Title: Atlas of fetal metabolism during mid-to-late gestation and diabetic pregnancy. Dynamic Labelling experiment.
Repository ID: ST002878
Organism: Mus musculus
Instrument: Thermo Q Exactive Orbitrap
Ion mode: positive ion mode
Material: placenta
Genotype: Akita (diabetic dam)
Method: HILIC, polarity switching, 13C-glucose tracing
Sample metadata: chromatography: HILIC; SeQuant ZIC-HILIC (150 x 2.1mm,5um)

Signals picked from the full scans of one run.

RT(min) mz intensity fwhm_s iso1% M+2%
15.54 152.070 2.3e3 33 - -
15.54 161.050 2.2e3 14 - -
15.59 112.108 6.8e3 223 - -
15.59 110.097 2.9e3 97 - -
15.65 120.102 2.4e3 57 - -
15.65 131.081 2.3e3 53 - -
15.76 380.872 3.4e3 87 - -
15.76 103.087 2.9e3 116 - -
15.76 141.102 2.3e3 30 - -
15.82 240.917 4.1e3 210 - -
15.82 172.169 3.5e3 227 - -
15.82 264.158 2.4e3 43 - -
15.82 322.878 2.2e3 33 - -
15.87 572.824 3.1e3 57 - -
15.87 166.086 3.0e3 27 - -
15.87 155.081 2.8e3 43 - -
15.87 115.087 2.7e3 53 - -
15.87 285.180 2.1e3 27 - -
15.93 171.100 3.0e3 30 - -
15.98 177.102 2.0e4 70 - -
15.98 212.061 3.0e3 53 - -
15.98 450.009 2.7e3 84 - -
16.04 262.143 3.1e3 93 - -
16.04 279.100 2.6e3 50 - -
16.04 382.844 2.6e3 70 - -
16.04 156.110 2.5e3 50 - -
16.04 162.045 2.1e3 27 - -
16.04 313.941 2.0e3 50 - -
16.10 414.875 2.8e3 43 - -
16.10 113.096 2.6e3 70 - -
16.15 193.158 4.1e3 230 - -
16.15 213.184 2.4e3 23 - -
16.15 154.122 2.2e3 26 - -
16.20 476.850 2.8e3 63 - -
16.20 173.092 2.6e3 53 - -
16.20 138.066 2.3e3 107 - -
16.20 174.112 2.2e3 33 - -
16.26 122.081 1.2e4 911 - -
16.26 320.217 7.1e3 46 - -
16.26 126.055 3.7e3 70 - -
16.32 418.891 2.9e3 63 - -
16.32 294.205 2.9e3 40 - -
16.37 388.252 3.3e3 66 - -
16.37 252.143 2.7e3 53 - -
16.37 243.936 2.7e3 96 - -
16.37 199.143 2.5e3 27 - -
16.37 436.857 2.4e3 26 - -
16.37 188.091 2.1e3 37 - -
16.43 283.281 5.9e3 40 - -
16.43 139.123 3.3e3 96 - -
16.43 370.184 2.4e3 27 - -
16.48 144.605 3.0e3 13 - -
16.54 280.262 4.7e3 36 - -
16.54 188.128 3.1e3 56 - -
16.54 634.829 2.0e3 23 - -
16.59 556.852 5.3e3 482 - -
16.59 421.171 4.7e3 522 - -
16.59 620.790 3.4e3 67 - -
16.59 155.081 3.0e3 53 - -
16.59 168.101 2.6e3 50 - -
16.59 544.804 2.6e3 30 - -
16.59 194.136 2.6e3 26 - -
16.59 271.226 2.5e3 16 - -
16.59 166.086 2.4e3 13 - -
16.65 298.922 3.5e3 96 - -
16.65 206.066 3.3e3 57 - -
16.65 148.060 2.6e3 30 - -
16.65 227.102 2.2e3 30 - -
16.70 258.109 4.2e3 23 - -
16.70 101.079 2.9e3 96 - -
16.70 223.096 2.3e3 40 - -
16.76 132.076 2.2e4 17 - -
16.76 204.122 9.8e3 37 - -
16.76 212.074 3.8e3 140 - -
16.81 126.054 3.4e3 20 - -
16.81 215.015 3.0e3 67 - -
16.87 123.055 2.7e4 67 - -
16.87 212.062 4.5e3 37 - -
16.87 238.179 3.9e3 527 - -
16.87 183.138 3.1e3 139 - -
16.87 379.899 3.0e3 30 - -
16.92 255.096 8.5e3 43 - -
17.09 212.074 4.1e3 20 - -
17.09 139.086 2.6e3 63 - -
17.09 199.143 2.5e3 23 - -
17.15 406.221 2.2e3 30 - -
17.20 209.068 1.9e4 449 - -
17.20 354.209 3.6e3 116 - -
17.20 199.096 3.3e3 70 - -
17.20 98.984 2.9e3 23 - -
17.20 271.225 2.5e3 36 - -
17.26 132.076 2.0e4 20 - -
17.26 194.098 7.0e3 351 - -
17.26 468.852 2.9e3 126 - -
17.26 275.922 2.7e3 23 - -
17.26 234.064 2.6e3 30 - -
17.26 138.091 2.6e3 40 - -
17.26 173.092 2.5e3 27 - -
17.31 376.936 2.7e3 66 - -
17.37 212.108 1.1e4 103 - -
17.37 110.096 3.0e3 80 - -
17.37 634.828 2.7e3 23 - -
17.42 432.886 3.5e3 56 - -
17.42 454.813 3.3e3 50 - -
17.42 391.959 2.9e3 129 - -
17.42 227.200 2.8e3 133 - -
17.42 154.122 2.6e3 43 - -
17.48 119.039 6.5e4 113 - -
17.48 193.094 6.5e4 515 - -
17.48 542.813 4.7e3 470 - -
17.53 171.100 4.1e3 166 - -
17.53 212.164 3.5e3 289 - -
17.53 340.914 3.3e3 30 - -
17.53 313.932 2.9e3 67 - -
17.53 353.933 2.8e3 76 - -
17.59 390.876 9.6e3 435 - -
17.59 191.053 4.3e3 792 - -
17.59 317.933 3.9e3 206 - -
17.59 275.922 3.3e3 43 - -
17.59 148.060 3.2e3 70 - -
17.59 193.158 3.2e3 56 - -
17.59 199.143 2.7e3 26 - -
17.59 340.881 2.6e3 26 - -
17.64 375.936 1.8e4 469 - -
17.64 213.111 2.8e3 26 - -
17.70 96.045 3.3e3 189 - -
17.70 165.091 3.1e3 256 - -
17.70 223.096 2.7e3 16 - -
17.75 452.879 2.0e4 475 - -
17.75 439.839 4.1e3 395 - -
17.75 356.890 3.7e3 195 - -
17.75 212.071 2.5e3 17 - -
17.81 113.115 5.0e4 23 - -
17.86 119.039 7.2e4 23 - -
17.86 298.958 2.7e3 20 - -
17.86 111.092 2.7e3 50 - -
17.86 113.096 2.6e3 50 - -
17.86 299.956 2.5e3 20 - -
17.86 99.081 2.4e3 30 - -
17.86 144.036 2.3e3 20 - -
17.92 212.060 4.1e3 50 - -
17.92 195.137 3.2e3 53 - -
17.97 102.013 6.6e4 149 - -
17.97 472.865 2.9e3 23 - -
18.03 317.941 3.2e3 63 - -
18.03 131.081 2.8e3 113 - -
18.08 399.143 2.6e3 36 - -
18.08 463.144 2.4e3 30 - -
18.08 166.086 2.1e3 33 - -
18.14 215.076 2.9e3 63 - -
18.14 96.064 2.9e3 238 - -
18.14 168.101 2.6e3 73 - -
18.14 258.966 2.5e3 20 - -
18.14 216.094 2.5e3 33 - -
18.14 173.092 2.4e3 23 - -
18.19 438.839 1.7e4 542 - -
18.19 140.107 2.9e3 26 - -
18.19 136.112 2.6e3 30 - -
18.25 145.018 3.9e4 120 - -
18.31 194.136 3.1e3 50 - -
18.31 209.059 3.0e3 365 - -
18.31 105.070 2.6e3 66 - -
18.36 188.128 3.7e3 93 - -
18.36 388.252 3.2e3 86 - -
18.36 162.070 3.0e3 23 - -
18.36 280.095 2.4e3 17 - -
18.42 113.115 4.6e4 33 - -
18.42 240.930 4.2e3 225 - -
18.42 206.066 3.3e3 36 - -
18.42 594.805 2.9e3 72 - -
18.42 317.941 2.6e3 27 - -
18.47 102.013 6.9e4 27 - -
18.47 278.914 4.0e3 263 - -
18.47 404.857 2.8e3 30 - -
18.58 110.096 3.4e3 17 - -
18.58 262.143 2.7e3 93 - -
18.58 145.097 2.6e3 33 - -
18.64 234.089 4.1e3 229 - -
18.64 213.184 3.8e3 63 - -
18.64 130.122 3.3e3 43 - -
18.64 132.102 2.9e3 46 - -
18.64 193.158 2.9e3 56 - -
18.64 138.091 2.7e3 53 - -
18.64 676.797 2.5e3 36 - -
18.64 223.168 2.3e3 36 - -
18.69 352.936 4.3e3 376 - -
18.69 354.209 3.0e3 53 - -
18.75 102.013 7.2e4 17 - -
18.75 244.944 4.5e3 432 - -
18.75 218.936 3.8e3 36 - -
18.75 227.200 2.8e3 43 - -
18.80 113.096 2.6e3 46 - -
18.86 112.116 3.9e3 46 - -
18.86 159.076 2.6e3 139 - -
18.86 151.050 2.6e3 27 - -
18.91 137.025 3.9e3 495 - -
18.91 110.105 3.4e3 112 - -
18.91 164.136 2.5e3 30 - -
18.97 314.178 3.4e3 53 - -
18.97 133.086 3.0e3 265 - -
18.97 103.087 2.7e3 26 - -
18.97 392.286 2.5e3 20 - -
19.02 216.094 3.1e3 56 - -
19.02 377.933 3.0e3 149 - -
19.02 158.096 2.9e3 50 - -
19.08 179.106 2.5e3 49 - -
19.13 99.081 3.0e3 66 - -
19.19 120.056 3.9e3 20 - -
19.24 299.257 3.1e3 29 - -
19.24 144.036 2.6e3 49 - -
19.29 276.940 5.3e3 345 - -
19.29 198.123 3.6e3 86 - -
19.29 195.138 2.6e3 33 - -
19.29 223.095 2.3e3 39 - -
19.35 171.101 4.5e3 89 - -
19.35 141.102 3.3e3 36 - -
19.35 258.278 3.0e3 29 - -
19.35 97.076 2.9e3 106 - -
19.35 165.091 2.9e3 59 - -
19.35 555.812 2.7e3 33 - -
19.40 234.088 3.9e3 88 - -
19.40 171.120 2.9e3 65 - -
19.40 388.252 2.8e3 16 - -
19.46 213.109 3.0e3 82 - -
19.51 140.107 2.7e3 76 - -
19.51 173.092 2.7e3 46 - -
19.51 105.070 2.7e3 69 - -
19.57 344.226 3.4e3 359 - -
19.57 223.168 3.0e3 33 - -
19.57 367.910 2.6e3 33 - -
19.62 172.096 1.1e4 365 - -
19.62 161.050 4.6e3 375 - -
19.62 393.904 3.6e3 16 - -
19.62 264.158 3.3e3 132 - -
19.62 206.066 2.8e3 26 - -
19.68 280.982 8.0e3 362 - -
19.68 298.958 2.7e3 56 - -
19.68 463.145 2.6e3 20 - -
19.73 431.889 5.2e3 216 - -
19.73 199.000 4.4e3 375 - -
19.73 786.779 3.4e3 234 - -
19.73 126.066 2.8e3 26 - -
19.73 154.122 2.8e3 26 - -
19.73 115.087 2.6e3 56 - -
19.73 235.074 2.3e3 20 - -
19.79 221.016 1.1e4 412 - -
19.79 212.073 4.8e3 184 - -
19.79 496.868 4.6e3 519 - -
19.79 83.086 4.3e3 308 - -
19.79 100.979 3.8e3 108 - -
19.79 373.944 3.5e3 128 - -
19.84 297.959 2.0e4 452 - -
19.84 235.964 5.8e3 272 - -
19.84 148.060 4.6e3 151 - -
19.84 158.165 3.2e3 43 - -
19.84 432.887 3.1e3 85 - -
19.84 658.786 2.9e3 72 - -
19.84 159.076 2.7e3 59 - -
19.84 652.839 2.5e3 39 - -
19.90 132.076 1.0e4 117 - -
19.90 377.932 4.1e3 16 - -
19.90 275.922 3.3e3 108 - -
19.90 171.101 3.2e3 20 - -
19.90 213.184 2.9e3 26 - -
19.95 335.943 6.1e3 290 - -
19.95 353.920 6.0e3 368 - -
19.95 290.917 4.8e3 292 - -
19.95 317.933 4.1e3 147 - -
19.95 224.127 3.6e3 13 - -
19.95 198.996 3.5e3 16 - -
19.95 477.870 2.7e3 29 - -
20.00 277.094 6.2e3 232 - -
20.00 450.009 5.7e3 352 - -
20.00 220.181 5.5e3 522 - -
20.00 394.875 4.0e3 375 - -
20.00 195.138 3.8e3 33 - -
20.00 199.096 3.1e3 85 - -
20.00 354.209 3.0e3 101 - -
20.06 293.933 1.6e4 339 - -
20.06 313.982 5.1e3 486 - -
20.06 468.853 3.3e3 49 - -
20.06 85.065 3.0e3 59 - -
20.06 516.857 2.9e3 19 - -
20.11 257.967 2.7e4 412 - -
20.11 234.951 8.0e3 322 - -
20.11 438.882 5.0e3 382 - -
20.11 215.016 4.6e3 147 - -
20.11 294.917 3.3e3 190 - -
20.11 120.056 3.1e3 62 - -
20.11 110.105 3.0e3 26 - -
20.11 168.101 2.8e3 36 - -
20.17 274.943 6.4e4 438 - -
20.17 197.016 5.9e4 365 - -
20.17 554.813 1.0e4 345 - -
20.17 312.943 7.2e3 220 - -
20.22 378.899 1.9e4 449 22 -
20.22 315.078 1.8e4 137 - -
20.22 572.824 7.2e3 349 - -
20.22 346.980 6.4e3 319 - -
20.22 454.854 5.5e3 229 - -
20.22 313.941 5.1e3 322 - -
20.22 329.954 4.4e3 345 - -
20.22 313.932 3.9e3 62 - -
20.22 176.091 3.3e3 141 - -
20.22 197.117 3.2e3 154 - -
20.22 275.977 3.0e3 26 - -
20.28 179.990 2.0e4 388 - -
20.28 338.907 1.1e4 342 - -
20.28 453.870 1.1e4 299 - -
20.28 498.846 4.7e3 333 - -
20.28 87.044 4.0e3 485 - -
20.28 259.963 3.7e3 244 - -
20.28 537.163 2.9e3 36 - -
20.28 186.112 2.6e3 49 - -
20.28 276.906 2.6e3 23 - -
20.33 334.959 5.4e3 230 - -
20.33 569.954 4.8e3 299 - -
20.33 663.965 3.4e3 266 - -
20.33 314.178 3.2e3 16 - -
20.33 271.225 3.1e3 26 - -
20.33 145.097 2.7e3 23 - -
20.39 261.120 3.0e4 355 - -
20.39 250.993 1.0e4 329 - -
20.39 186.045 4.6e3 371 - -
20.39 418.891 4.1e3 111 - -
20.39 811.736 3.7e3 16 - -
20.39 256.262 3.5e3 154 - -
20.39 410.016 3.1e3 163 - -
20.39 149.096 2.8e3 69 - -
20.39 235.074 2.5e3 36 - -
20.44 144.043 1.4e4 418 - -
20.44 199.997 5.6e3 365 - -
20.44 108.044 3.3e3 381 - -
20.44 194.136 3.1e3 85 - -
20.49 462.145 7.3e3 608 - -
20.49 585.988 4.4e3 462 - -
20.49 347.965 3.5e3 163 - -
20.49 175.997 3.4e3 16 - -
20.49 332.184 3.4e3 157 - -
20.49 138.091 3.1e3 52 - -
20.49 373.944 3.1e3 33 - -
20.49 198.016 2.9e3 91 - -
20.55 351.936 3.1e4 402 - -
20.55 251.977 1.2e4 315 - -
20.55 334.909 9.5e3 402 - -
20.55 454.869 4.7e3 536 - -
20.55 476.836 4.6e3 292 - -
20.55 111.092 3.0e3 65 - -
20.60 545.996 7.1e3 352 - -
20.60 394.889 5.6e3 285 - -
20.60 538.837 5.4e3 325 - -
20.60 133.086 3.2e3 65 - -
20.66 352.920 4.7e4 425 - -
20.66 311.944 4.2e4 345 - -
20.66 277.956 9.1e3 319 - -
20.66 156.974 8.4e3 266 - -
20.66 223.979 4.5e3 375 - -
20.66 471.881 4.5e3 177 - -
20.66 439.839 3.9e3 124 - -
20.66 252.143 3.2e3 19 - -
20.66 472.865 3.1e3 114 - -
20.66 220.132 2.8e3 16 - -
20.66 391.959 2.5e3 23 - -
20.66 209.128 2.5e3 23 - -
20.71 100.039 6.2e3 458 - -
20.71 215.102 5.6e3 232 - -
20.71 151.075 3.6e3 157 - -
20.71 687.923 3.2e3 68 - -
20.71 113.096 3.2e3 141 - -
20.77 274.993 1.8e4 365 - -
20.77 278.940 5.0e3 222 - -
20.77 234.088 4.4e3 26 - -
20.77 360.901 4.3e3 299 - -
20.77 213.109 3.4e3 128 - -
20.77 353.933 3.3e3 26 - -
20.77 140.013 2.8e3 49 - -
20.82 256.983 2.0e4 368 - -
20.82 180.002 1.3e4 298 - -
20.82 174.984 1.2e4 282 - -
20.82 204.122 5.9e3 49 - -
20.82 156.989 2.5e3 20 - -
20.87 78.013 1.2e4 186 - -
20.87 294.930 5.9e3 249 - -
20.87 95.040 4.6e3 229 - -
20.87 354.917 4.0e3 345 - -
20.87 200.128 3.6e3 336 - -
20.87 98.071 2.9e3 52 - -
20.87 199.013 2.5e3 42 - -
20.93 275.943 7.9e3 372 - -
20.93 445.118 5.0e3 431 - -
20.93 368.894 4.5e3 332 - -
20.93 198.123 3.4e3 101 - -
20.93 317.941 3.0e3 98 - -
20.93 573.819 2.9e3 42 - -
20.93 169.097 2.8e3 32 - -
20.93 188.091 2.8e3 52 - -
20.93 140.081 2.7e3 32 - -
20.93 85.065 2.3e3 26 - -
20.98 155.990 2.8e4 318 - -
20.98 293.097 7.0e3 193 - -
